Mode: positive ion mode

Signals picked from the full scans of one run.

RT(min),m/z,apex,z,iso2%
1.67,228.968,4.4e1,1,-
1.67,130.965,2.3e1,-,-
1.67,114.971,1.6e1,-,-
1.67,263.972,1.3e1,-,-
1.68,130.969,2.5e1,-,-
1.69,128.952,2.7e1,-,-
1.71,114.967,1.3e1,-,-
1.72,166.060,2.0e1,-,-
1.72,524.197,1.2e1,-,-
1.73,182.084,4.7e1,-,-
1.73,130.054,4.1e1,-,-
1.73,117.940,1.3e1,-,-
1.73,135.947,1.2e1,-,-
1.74,143.957,1.7e1,-,-
1.78,157.016,1.1e1,-,-
1.79,117.935,1.4e1,-,-
1.80,121.065,2.7e1,-,-
1.81,166.062,4.9e1,-,-
1.81,514.116,4.8e1,-,-
1.81,364.062,1.1e1,-,-
1.81,594.152,1.1e1,-,-
1.82,323.084,6.3e1,-,-
1.82,696.070,3.1e1,-,-
1.82,349.063,1.5e1,-,-
1.82,172.059,1.3e1,-,-
1.82,343.100,1.2e1,-,-
1.83,290.561,1.4e1,-,-
1.84,128.949,1.9e1,-,-
1.84,153.072,1.1e1,-,-
1.84,816.268,2.8e1,-,-
1.84,186.956,1.3e1,-,-
1.85,229.157,6.3e1,-,-
1.87,159.029,1.4e1,-,-
1.88,205.118,3.7e1,-,-
1.88,538.122,3.2e1,-,-
1.89,189.957,4.1e1,-,-
1.89,615.159,3.9e1,-,-
1.89,290.980,2.8e1,-,-
1.89,261.974,2.1e1,-,-
1.89,242.564,1.3e1,-,-
1.89,119.050,5.7e1,-,-
1.89,219.129,4.2e1,-,-
1.89,152.056,3.9e1,-,-
1.89,275.572,1.8e1,-,-
1.91,241.152,5.1e1,-,-
1.91,247.135,3.4e1,-,-
1.91,221.095,3.0e1,-,-
1.91,290.130,2.5e1,-,-
1.91,213.986,2.5e1,-,-
1.92,213.124,1.9e1,-,-
1.92,104.105,1.3e1,-,-
1.93,170.043,4.4e1,-,-
1.93,111.017,1.2e1,-,-
1.94,169.014,3.6e1,-,-
1.95,474.212,1.3e1,-,-
1.97,349.076,3.5e1,-,-
1.98,133.107,4.5e1,-,-
1.99,186.961,1.1e1,-,-
2.00,237.091,1.8e1,-,-
2.00,158.005,1.6e1,-,-
2.03,233.151,5.5e1,-,-
2.04,193.126,1.7e1,-,-
2.05,116.073,3.1e1,-,-
2.05,288.205,2.5e1,-,-
2.05,385.260,1.7e1,-,-
2.10,241.152,3.6e1,-,-
2.10,239.103,3.1e1,-,-
2.11,141.959,4.8e1,-,-
2.11,158.003,2.1e1,-,-
2.12,184.064,3.4e1,-,-
2.12,385.996,1.2e1,-,-
2.13,171.027,3.4e1,-,-
2.13,111.021,1.6e1,-,-
2.14,153.016,2.1e1,-,-
2.14,145.052,1.3e1,-,-
2.17,478.104,3.8e1,-,-
2.17,123.045,1.8e1,-,-
2.18,143.038,1.9e1,-,-
2.21,481.106,5.2e1,-,-
2.21,221.094,1.8e1,-,-
2.22,130.967,4.9e1,-,-
2.22,113.965,5.2e1,-,-
2.22,133.061,1.4e1,-,-
2.22,111.015,1.2e1,-,-
2.24,347.209,1.5e1,-,-
2.26,201.123,1.4e1,-,-
2.27,275.111,1.6e1,-,-
2.27,206.102,2.4e1,-,-
2.27,112.956,1.3e1,-,-
2.28,186.956,2.6e1,-,-
2.29,114.975,1.4e1,-,-
2.31,166.081,2.1e1,-,-
2.32,389.215,1.5e1,-,-
2.32,140.044,1.3e1,-,-
2.33,189.122,6.0e1,-,-
2.33,186.961,2.2e1,-,-
2.33,115.965,1.2e1,-,-
2.34,158.002,2.0e1,-,-
2.35,286.138,3.0e1,-,-
2.35,130.007,1.3e1,-,-
2.36,128.949,3.5e1,-,-
2.36,476.128,1.6e1,-,-
2.37,326.178,1.2e1,-,-
2.38,203.050,1.1e1,-,-
2.38,314.186,2.1e1,-,-
2.39,271.077,2.0e1,-,-
2.42,305.119,5.2e1,-,-
2.42,328.195,2.7e1,-,-
2.42,121.085,1.8e1,-,-
2.42,112.955,1.1e1,-,-
2.42,322.087,1.1e1,-,-
2.44,128.952,4.7e1,-,-
2.44,187.060,2.2e1,-,-
2.46,138.057,3.0e1,-,-
2.46,361.184,1.4e1,-,-
2.47,166.083,1.4e1,-,-
2.47,145.927,1.2e1,-,-
2.49,113.964,5.0e1,-,-
2.49,215.136,2.8e1,-,-
2.49,288.188,1.9e1,-,-
2.50,116.070,3.1e1,-,-
2.51,171.999,1.1e1,-,-
2.56,103.055,5.9e1,-,-
2.56,107.048,2.8e1,-,-
2.56,272.171,1.1e1,-,-
2.60,137.058,6.1e1,-,-
2.60,348.172,2.4e1,-,-
2.60,179.064,5.0e1,-,-
2.60,344.084,3.8e1,-,-
2.60,114.971,1.4e1,-,-
2.60,100.508,1.2e1,-,-
2.61,745.370,3.0e1,-,-
2.61,215.134,1.3e1,-,-
2.61,102.013,1.2e1,-,-
2.62,434.159,2.2e1,-,-
2.63,295.130,3.4e1,-,-
2.63,398.140,2.0e1,-,-
2.66,385.112,3.8e1,1,-
2.66,155.033,6.4e1,-,-
2.66,113.967,4.4e1,-,-
2.66,382.168,4.2e1,-,-
2.66,137.024,3.2e1,-,-
2.66,318.185,3.1e1,-,-
2.67,171.066,2.4e1,-,-
2.68,111.982,1.5e1,-,-
2.69,145.938,1.1e1,-,-
2.70,128.955,4.3e1,-,-
2.73,128.950,3.4e1,-,-
2.74,173.126,3.4e1,-,-
2.74,304.184,1.8e1,-,-
2.74,319.133,1.0e1,-,-
2.75,281.145,4.8e1,-,-
2.75,177.054,2.0e1,-,-
2.76,158.002,2.7e1,-,-
2.76,145.933,1.5e1,-,-
2.77,171.032,3.2e1,-,-
2.78,308.088,4.3e1,-,-
2.78,141.957,3.6e1,-,-
2.79,159.029,4.2e1,-,-
2.80,186.955,2.4e1,-,-
2.81,145.932,1.7e1,-,-
2.82,111.017,2.4e1,-,-
2.83,112.015,1.3e1,-,-
2.85,259.043,6.1e1,-,-
2.86,132.104,4.3e1,-,-
2.86,199.064,1.3e1,-,-
2.87,186.960,2.2e1,-,-
2.87,117.935,1.5e1,-,-
2.88,189.125,5.2e1,-,-
2.88,156.977,1.1e1,-,-
2.88,112.017,1.1e1,-,-
2.89,130.006,1.2e1,-,-
2.90,186.955,2.6e1,-,-
2.90,114.968,1.2e1,-,-
2.91,179.127,2.1e1,-,-
2.91,344.181,2.0e1,-,-
2.92,235.144,5.5e1,-,-
2.92,130.967,5.0e1,-,-
2.93,350.066,5.7e1,-,-
2.93,135.103,5.1e1,-,-
2.93,229.156,4.6e1,-,-
2.94,243.135,5.7e1,-,-
2.94,342.215,5.7e1,-,-
2.96,332.213,4.2e1,-,-
2.96,158.006,2.4e1,-,-
2.96,318.164,1.9e1,-,-
2.96,302.203,1.7e1,-,-
2.99,141.959,4.2e1,-,-
2.99,189.053,1.5e1,-,-
2.99,235.062,3.0e1,-,-
2.99,116.070,1.2e1,-,-
3.01,112.021,1.0e1,-,-
3.04,102.015,1.1e1,-,-
3.04,302.206,3.0e1,-,-
3.07,206.046,4.0e1,-,-
3.12,141.962,4.8e1,-,-
3.12,186.956,3.0e1,-,-
3.12,159.966,1.1e1,-,-
3.13,280.131,2.2e1,-,-
3.14,116.070,1.9e1,-,-
